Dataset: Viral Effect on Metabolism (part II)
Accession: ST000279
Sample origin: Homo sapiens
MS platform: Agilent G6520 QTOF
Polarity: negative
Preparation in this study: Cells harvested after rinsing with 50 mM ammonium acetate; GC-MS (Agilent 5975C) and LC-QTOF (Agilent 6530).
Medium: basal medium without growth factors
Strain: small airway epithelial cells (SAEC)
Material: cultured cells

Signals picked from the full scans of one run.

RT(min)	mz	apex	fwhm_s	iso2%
10.56	257.056	1.2e4	47	-
10.56	648.193	4.6e3	37	-
10.58	707.117	4.5e3	36	-
10.58	1167.260	3.7e3	31	-
10.59	261.070	9.9e3	43	-
10.59	381.067	9.6e3	41	-
10.59	507.062	8.2e3	41	-
10.61	425.061	5.7e3	41	-
10.63	299.065	2.1e4	40	-
10.63	449.161	1.9e4	42	-
10.63	625.117	1.4e4	35	16
10.63	647.099	1.1e4	34	16
10.64	753.065	5.1e3	17	-
10.64	589.064	5.1e3	40	-
10.66	365.036	2.4e4	30	9
10.66	447.039	1.0e4	37	-
10.66	529.041	5.0e3	41	-
10.66	731.082	4.7e3	18	-
10.68	410.097	4.7e3	43	-
10.68	487.029	4.5e3	18	-
10.68	432.080	3.8e3	25	-
10.69	405.029	1.2e4	19	-
10.73	128.035	1.4e5	49	-
10.73	471.000	9.1e3	18	-
10.76	305.023	7.5e3	89	-
10.76	210.038	6.4e3	48	-
10.76	510.993	6.1e3	21	-
10.76	576.965	5.6e3	19	-
10.78	410.987	7.4e3	37	-
10.83	141.017	1.4e5	119	-
10.83	328.983	1.4e4	47	11
10.83	150.017	1.3e4	23	-
10.83	345.013	7.2e3	42	-
10.83	263.011	3.9e3	60	-
10.84	129.039	9.1e3	50	-
10.84	223.019	6.8e3	93	-
10.84	340.106	6.6e3	22	-
10.84	255.981	4.9e3	20	-
10.84	232.020	4.3e3	23	-
10.86	59.014	3.3e4	153	-
10.86	246.981	2.2e4	56	-
10.88	181.008	1.0e4	69	-
10.88	142.020	6.8e3	114	-
10.88	368.975	6.5e3	44	-
10.88	434.947	5.0e3	30	-
10.88	450.976	3.8e3	34	-
10.89	352.944	7.7e3	42	-
10.93	116.964	4.6e3	142	-
10.93	376.906	4.2e3	42	-
10.94	334.895	8.9e3	41	-
10.94	612.795	4.4e3	29	-
10.96	294.903	1.6e4	45	-
10.96	204.970	9.7e3	59	-
10.96	392.935	4.3e3	30	-
10.96	506.830	4.2e3	32	-
10.96	387.025	4.0e3	69	-
10.98	400.866	1.2e4	32	-
10.98	286.973	1.0e4	49	-
10.98	310.933	5.9e3	45	-
10.98	198.965	5.2e3	75	-
10.99	228.931	1.0e4	49	-
10.99	270.942	1.0e4	48	-
11.01	440.860	4.6e3	26	-
11.03	176.983	1.3e4	122	-
11.04	188.939	3.1e4	52	-
11.06	122.967	7.0e3	61	-
11.16	291.056	7.6e3	20	-
11.16	333.065	5.6e3	21	-
11.18	145.098	1.2e5	22	-
11.18	357.026	8.7e3	23	-
11.18	313.185	8.5e3	15	-
11.18	251.062	6.2e3	18	-
11.18	397.018	5.6e3	23	-
11.18	309.103	5.1e3	20	-
11.18	263.067	4.1e3	58	-
11.19	167.080	1.2e4	21	-
11.19	185.091	1.1e4	20	-
11.19	267.093	8.8e3	19	-
11.19	462.990	5.9e3	19	-
11.19	502.982	4.2e3	21	-
11.19	568.954	4.0e3	20	-
11.19	415.066	3.7e3	20	-
11.21	227.101	2.4e4	21	-
11.21	357.169	6.0e3	20	-
11.23	146.101	9.1e3	25	-
11.24	203.056	4.3e3	44	-
11.34	345.012	4.1e3	11	-
11.88	262.954	4.0e3	68	-
11.89	980.017	2.7e5	1071	-
11.89	880.022	5.9e3	1070	-
12.06	135.030	6.7e3	17	-
12.39	156.990	7.6e3	48	-
12.39	151.026	5.4e3	24	-
12.43	172.957	1.0e4	111	-
12.48	195.051	7.0e3	16	-
12.54	247.043	6.7e3	99	-
12.54	154.946	5.4e3	128	-
12.71	220.887	1.2e4	32	-
12.76	326.851	4.3e3	31	-
12.78	204.913	1.7e4	33	-
